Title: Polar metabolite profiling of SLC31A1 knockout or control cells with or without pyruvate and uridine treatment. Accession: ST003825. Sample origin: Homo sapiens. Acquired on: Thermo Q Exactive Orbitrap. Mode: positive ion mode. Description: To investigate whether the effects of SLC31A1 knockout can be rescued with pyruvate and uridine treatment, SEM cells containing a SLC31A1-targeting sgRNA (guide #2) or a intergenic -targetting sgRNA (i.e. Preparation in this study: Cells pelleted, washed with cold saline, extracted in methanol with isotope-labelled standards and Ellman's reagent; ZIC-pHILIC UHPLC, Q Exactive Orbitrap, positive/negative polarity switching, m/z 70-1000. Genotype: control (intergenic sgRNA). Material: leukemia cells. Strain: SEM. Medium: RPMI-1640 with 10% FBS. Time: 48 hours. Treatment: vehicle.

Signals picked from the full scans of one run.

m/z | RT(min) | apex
242.066 | 11.44 | 3.3e4
212.165 | 11.44 | 2.7e4
348.055 | 11.47 | 8.5e4
388.047 | 11.47 | 7.9e4
174.998 | 11.47 | 7.6e4
289.066 | 11.47 | 4.9e4
207.109 | 11.47 | 4.7e4
257.006 | 11.47 | 4.5e4
193.008 | 11.47 | 4.1e4
160.133 | 11.47 | 3.7e4
382.133 | 11.47 | 3.6e4
344.990 | 11.47 | 3.3e4
95.060 | 11.47 | 2.8e4
117.114 | 11.49 | 6.7e4
830.671 | 11.49 | 6.0e4
486.125 | 11.49 | 5.7e4
409.076 | 11.49 | 5.2e4
510.145 | 11.49 | 3.2e4
554.132 | 11.49 | 2.6e4
410.072 | 11.52 | 1.6e5
427.086 | 11.52 | 1.0e5
255.009 | 11.52 | 6.0e4
203.150 | 11.54 | 3.0e5
376.086 | 11.54 | 1.4e5
590.088 | 11.54 | 9.3e4
433.038 | 11.54 | 6.0e4
259.092 | 11.54 | 4.8e4
557.125 | 11.54 | 3.2e4
500.124 | 11.54 | 3.2e4
180.087 | 11.57 | 3.9e5
359.059 | 11.57 | 1.2e5
490.140 | 11.57 | 9.7e4
495.095 | 11.57 | 8.3e4
404.117 | 11.57 | 6.1e4
220.093 | 11.57 | 4.5e4
116.107 | 11.57 | 3.0e4
540.101 | 11.57 | 2.8e4
613.154 | 11.59 | 2.9e5
409.096 | 11.59 | 2.5e5
190.119 | 11.59 | 5.8e4
619.162 | 11.62 | 3.2e5
111.092 | 11.62 | 3.0e5
454.096 | 11.62 | 1.6e5
616.158 | 11.62 | 5.1e4
98.096 | 11.62 | 3.4e4
343.065 | 11.65 | 6.4e4
572.143 | 11.65 | 3.8e4
115.050 | 11.65 | 3.4e4
274.056 | 11.65 | 3.1e4
207.124 | 11.65 | 2.6e4
263.087 | 11.67 | 2.5e5
340.122 | 11.67 | 1.5e5
249.072 | 11.67 | 1.5e5
514.121 | 11.67 | 3.6e4
142.123 | 11.67 | 2.6e4
411.112 | 11.70 | 2.6e5
208.093 | 11.70 | 6.7e4
97.028 | 11.70 | 5.1e4
215.081 | 11.70 | 4.9e4
142.939 | 11.70 | 4.8e4
475.083 | 11.70 | 4.4e4
332.974 | 11.70 | 4.3e4
410.101 | 11.70 | 3.5e4
567.116 | 11.70 | 2.7e4
312.092 | 11.72 | 2.5e5
486.108 | 11.72 | 1.3e5
245.077 | 11.72 | 1.0e5
389.032 | 11.72 | 1.0e5
183.029 | 11.72 | 9.9e4
621.188 | 11.72 | 7.1e4
331.065 | 11.72 | 2.8e4
384.076 | 11.75 | 3.5e5
532.132 | 11.75 | 7.4e4
337.076 | 11.75 | 6.7e4
370.077 | 11.75 | 4.3e4
491.063 | 11.75 | 4.2e4
425.092 | 11.75 | 3.3e4
506.958 | 11.75 | 2.6e4
356.081 | 11.77 | 2.4e5
507.026 | 11.77 | 1.1e5
522.009 | 11.77 | 4.7e4
523.972 | 11.77 | 4.3e4
280.066 | 11.77 | 4.3e4
830.420 | 11.77 | 3.9e4
320.108 | 11.77 | 3.4e4
401.102 | 11.77 | 3.4e4
481.987 | 11.77 | 2.6e4
152.057 | 11.80 | 3.1e5
466.012 | 11.80 | 3.0e5
484.975 | 11.80 | 1.8e5
547.973 | 11.80 | 1.0e5
621.565 | 11.80 | 6.8e4
506.942 | 11.80 | 6.4e4
302.050 | 11.80 | 6.3e4
97.028 | 11.80 | 5.1e4
503.998 | 11.80 | 3.1e4
709.929 | 11.82 | 3.9e5
709.786 | 11.82 | 3.1e5
828.419 | 11.82 | 2.2e5
502.002 | 11.82 | 1.6e5
427.107 | 11.82 | 6.0e4
823.591 | 11.82 | 5.0e4
887.050 | 11.82 | 4.2e4
994.303 | 11.82 | 4.1e4
292.982 | 11.82 | 3.6e4
84.064 | 11.82 | 3.1e4
536.125 | 11.82 | 2.8e4
119.090 | 11.82 | 2.6e4
181.090 | 11.82 | 2.6e4
710.216 | 11.85 | 3.3e5
827.918 | 11.85 | 2.2e5
710.359 | 11.85 | 2.0e5
993.502 | 11.85 | 1.9e5
993.903 | 11.85 | 1.3e5
256.030 | 11.85 | 1.2e5
828.754 | 11.85 | 8.2e4
310.008 | 11.85 | 7.6e4
621.314 | 11.85 | 7.4e4
993.101 | 11.85 | 6.8e4
905.913 | 11.85 | 4.3e4
421.097 | 11.85 | 3.7e4
193.144 | 11.85 | 2.8e4
372.034 | 11.85 | 2.8e4
215.016 | 11.88 | 1.2e5
315.067 | 11.88 | 1.2e5
370.096 | 11.88 | 1.1e5
455.023 | 11.88 | 9.0e4
274.041 | 11.88 | 5.0e4
110.060 | 11.88 | 2.8e4
297.056 | 11.90 | 3.0e5
363.066 | 11.90 | 2.1e5
830.588 | 11.90 | 7.6e4
345.049 | 11.90 | 6.7e4
621.064 | 11.90 | 4.9e4
207.061 | 11.90 | 3.7e4
398.090 | 11.90 | 3.2e4
243.026 | 11.90 | 3.1e4
474.096 | 11.90 | 3.0e4
482.113 | 11.90 | 3.0e4
512.124 | 11.90 | 2.7e4
828.085 | 11.93 | 2.8e5
317.048 | 11.93 | 2.4e5
993.702 | 11.93 | 1.8e5
357.042 | 11.93 | 1.7e5
709.643 | 11.93 | 1.3e5
993.301 | 11.93 | 1.3e5
621.439 | 11.93 | 1.0e5
994.103 | 11.93 | 9.0e4
516.119 | 11.93 | 6.8e4
375.052 | 11.93 | 5.5e4
194.085 | 11.93 | 5.5e4
269.029 | 11.93 | 5.1e4
602.155 | 11.93 | 4.5e4
301.066 | 11.93 | 3.9e4
646.142 | 11.93 | 3.9e4
240.142 | 11.93 | 3.8e4
243.965 | 11.93 | 3.7e4
320.000 | 11.93 | 3.7e4
549.109 | 11.93 | 3.6e4
348.069 | 11.93 | 3.5e4
304.023 | 11.93 | 3.5e4
233.077 | 11.93 | 3.3e4
398.071 | 11.93 | 2.7e4
710.502 | 11.95 | 1.1e5
352.086 | 11.95 | 6.7e4
322.992 | 11.95 | 6.7e4
362.082 | 11.95 | 6.2e4
507.054 | 11.95 | 6.0e4
189.179 | 11.95 | 5.3e4
335.060 | 11.95 | 5.0e4
515.102 | 11.95 | 3.1e4
400.968 | 11.95 | 3.0e4
455.102 | 11.98 | 1.1e5
827.751 | 11.98 | 9.6e4
398.994 | 11.98 | 8.9e4
341.002 | 11.98 | 8.6e4
266.051 | 11.98 | 5.4e4
621.689 | 11.98 | 4.3e4
554.132 | 11.98 | 4.1e4
152.092 | 11.98 | 4.0e4
478.087 | 11.98 | 3.6e4
607.111 | 11.98 | 3.1e4
206.067 | 11.98 | 2.9e4
606.083 | 12.00 | 1.2e5
585.127 | 12.00 | 6.3e4
649.096 | 12.00 | 5.6e4
618.146 | 12.00 | 5.3e4
462.036 | 12.00 | 4.4e4
175.181 | 12.00 | 4.3e4
420.019 | 12.00 | 3.6e4
521.075 | 12.00 | 3.6e4
491.103 | 12.00 | 2.8e4
529.081 | 12.03 | 6.2e4
536.007 | 12.03 | 5.4e4
433.038 | 12.03 | 2.8e4
488.124 | 12.05 | 1.6e5
406.096 | 12.05 | 1.4e5
493.079 | 12.05 | 6.7e4
371.059 | 12.05 | 4.7e4
680.473 | 12.05 | 3.3e4
387.033 | 12.05 | 3.2e4
337.135 | 12.05 | 3.1e4
557.125 | 12.05 | 3.1e4
380.117 | 12.05 | 3.0e4
514.103 | 12.05 | 2.9e4
409.076 | 12.05 | 2.9e4
320.060 | 12.08 | 1.5e5
342.042 | 12.08 | 5.3e4
383.060 | 12.08 | 3.7e4
830.921 | 12.08 | 3.4e4
399.091 | 12.10 | 2.7e5
405.043 | 12.10 | 2.0e5
382.077 | 12.10 | 1.8e5
483.991 | 12.10 | 1.3e5
505.959 | 12.10 | 6.2e4
381.081 | 12.10 | 5.1e4
475.107 | 12.10 | 3.8e4
523.129 | 12.10 | 3.4e4
546.989 | 12.10 | 3.1e4
89.071 | 12.10 | 2.9e4
404.047 | 12.13 | 5.7e4
397.097 | 12.13 | 3.7e4
473.091 | 12.13 | 3.2e4
365.050 | 12.13 | 2.8e4
351.054 | 12.13 | 2.7e4
485.053 | 12.16 | 1.5e5
468.097 | 12.16 | 6.1e4
284.196 | 12.16 | 4.7e4
171.186 | 12.16 | 4.6e4
427.025 | 12.16 | 4.4e4
508.129 | 12.16 | 4.3e4
519.097 | 12.16 | 3.1e4
463.071 | 12.18 | 1.8e5
328.074 | 12.18 | 1.4e5
263.087 | 12.18 | 1.4e5
157.170 | 12.18 | 6.0e4
560.123 | 12.18 | 4.8e4
321.044 | 12.18 | 4.1e4
351.150 | 12.18 | 3.3e4
367.049 | 12.18 | 3.3e4
493.095 | 12.18 | 3.2e4
409.058 | 12.18 | 3.2e4
344.048 | 12.18 | 3.1e4
542.116 | 12.18 | 2.7e4
430.118 | 12.21 | 3.7e4
539.120 | 12.21 | 3.5e4
274.274 | 12.21 | 2.8e4
501.028 | 12.21 | 2.7e4
489.086 | 12.23 | 4.1e4
578.135 | 12.23 | 3.7e4
500.124 | 12.23 | 3.4e4
566.133 | 12.23 | 2.9e4
407.042 | 12.26 | 4.0e5
601.124 | 12.26 | 7.1e4
423.016 | 12.26 | 6.3e4
305.050 | 12.26 | 3.5e4
327.031 | 12.26 | 3.0e4
386.109 | 12.26 | 2.9e4
189.160 | 12.28 | 2.1e5
397.086 | 12.31 | 1.1e5
402.043 | 12.31 | 3.1e4
433.059 | 12.34 | 5.0e4
405.064 | 12.34 | 4.3e4
396.091 | 12.34 | 3.6e4
473.052 | 12.34 | 2.7e4
450.087 | 12.36 | 4.6e4
612.136 | 12.36 | 2.6e4
424.100 | 12.39 | 1.4e5
511.091 | 12.39 | 3.2e4
528.119 | 12.39 | 2.8e4
453.086 | 12.41 | 9.7e4
630.147 | 12.41 | 4.5e4
541.103 | 12.41 | 3.2e4
429.063 | 12.41 | 3.2e4
423.076 | 12.44 | 4.2e4
531.097 | 12.44 | 2.9e4
369.248 | 12.46 | 1.5e5
475.068 | 12.46 | 8.2e4
115.087 | 12.46 | 7.6e4
540.101 | 12.46 | 5.2e4
377.010 | 12.46 | 4.0e4
384.112 | 12.49 | 5.2e4
476.077 | 12.49 | 4.3e4
451.049 | 12.49 | 4.3e4
445.058 | 12.49 | 3.9e4
463.121 | 12.49 | 3.9e4
70.065 | 12.49 | 3.1e4
429.086 | 12.49 | 2.6e4
471.116 | 12.49 | 2.6e4
116.071 | 12.51 | 3.6e5
339.054 | 12.51 | 2.9e5
446.094 | 12.51 | 1.8e5
249.108 | 12.51 | 7.9e4
445.097 | 12.51 | 5.7e4
191.139 | 12.51 | 4.5e4
143.082 | 12.51 | 3.8e4
201.087 | 12.51 | 3.3e4
473.031 | 12.51 | 2.9e4
186.076 | 12.51 | 2.6e4
411.052 | 12.54 | 4.5e4
434.128 | 12.54 | 4.2e4
433.038 | 12.54 | 3.4e4
370.252 | 12.54 | 2.9e4
589.099 | 12.54 | 2.7e4
385.037 | 12.57 | 1.1e5
237.170 | 12.57 | 2.6e4
377.031 | 12.59 | 5.0e4
401.010 | 12.59 | 3.1e4
363.055 | 12.62 | 1.8e5
380.081 | 12.62 | 9.3e4
498.109 | 12.62 | 7.7e4
408.112 | 12.62 | 7.6e4
456.097 | 12.62 | 5.7e4
345.043 | 12.62 | 3.4e4
212.165 | 12.62 | 3.2e4
405.026 | 12.62 | 2.9e4
142.050 | 12.62 | 2.7e4
551.125 | 12.64 | 6.6e4
503.064 | 12.64 | 5.3e4
530.116 | 12.64 | 2.7e4
405.008 | 12.67 | 6.0e4
603.022 | 12.67 | 3.2e4
331.029 | 12.69 | 1.5e5
598.067 | 12.69 | 8.2e4
394.096 | 12.69 | 6.3e4
396.075 | 12.69 | 5.3e4
416.082 | 12.69 | 3.2e4
393.003 | 12.72 | 1.1e5
534.131 | 12.72 | 9.4e4
386.995 | 12.72 | 9.3e4
470.039 | 12.72 | 2.6e4
387.054 | 12.72 | 2.6e4
600.139 | 12.75 | 3.9e4
347.071 | 12.77 | 1.4e5
230.113 | 12.77 | 7.9e4
535.093 | 12.77 | 3.7e4
539.086 | 12.77 | 3.5e4
276.993 | 12.80 | 2.8e4
552.121 | 12.82 | 4.5e4
161.128 | 12.85 | 3.7e5
144.102 | 12.85 | 1.4e5
520.104 | 12.85 | 1.0e5
156.138 | 12.85 | 3.2e4
237.196 | 12.85 | 2.8e4
556.141 | 12.87 | 4.4e4
368.081 | 12.87 | 4.3e4
398.071 | 12.90 | 2.7e4
348.055 | 12.90 | 2.6e4
172.982 | 12.93 | 7.9e4
533.114 | 12.93 | 4.2e4
377.010 | 12.95 | 3.3e4
295.040 | 12.95 | 2.8e4
227.212 | 12.98 | 2.9e4
593.096 | 12.98 | 2.6e4
339.054 | 13.00 | 1.4e5
391.047 | 13.00 | 4.2e4
156.102 | 13.00 | 2.9e4
373.036 | 13.03 | 3.5e4
175.144 | 13.03 | 2.7e4
102.074 | 13.05 | 2.8e4
425.083 | 13.05 | 2.8e4
386.092 | 13.05 | 2.7e4
234.982 | 13.08 | 9.2e4
158.118 | 13.08 | 2.8e4
709.643 | 13.11 | 2.7e4
338.071 | 13.16 | 1.5e5
457.058 | 13.16 | 3.4e4
343.026 | 13.18 | 8.5e4
100.087 | 13.21 | 8.5e4
411.052 | 13.21 | 3.2e4
406.096 | 13.23 | 6.4e4
988.406 | 13.26 | 3.1e4
347.071 | 13.29 | 9.3e4
988.760 | 13.29 | 5.6e4
489.086 | 13.29 | 4.3e4
425.139 | 13.31 | 5.4e4
152.034 | 13.31 | 2.9e4
276.071 | 13.34 | 2.9e5
212.055 | 13.34 | 2.1e5
286.055 | 13.34 | 1.7e5
258.061 | 13.34 | 1.5e5
380.129 | 13.34 | 8.7e4
339.102 | 13.34 | 6.1e4
240.050 | 13.34 | 5.3e4
362.029 | 13.34 | 4.7e4
687.105 | 13.34 | 4.7e4
422.035 | 13.34 | 4.3e4
176.034 | 13.34 | 4.3e4
654.128 | 13.34 | 3.7e4
73.902 | 13.34 | 3.4e4
138.019 | 13.34 | 3.2e4
400.053 | 13.34 | 3.2e4
156.029 | 13.34 | 2.7e4
194.045 | 13.36 | 2.6e5
366.039 | 13.36 | 2.3e5
385.071 | 13.36 | 8.8e4
456.097 | 13.36 | 8.1e4
441.134 | 13.36 | 7.0e4
660.170 | 13.36 | 6.3e4
166.050 | 13.36 | 4.6e4
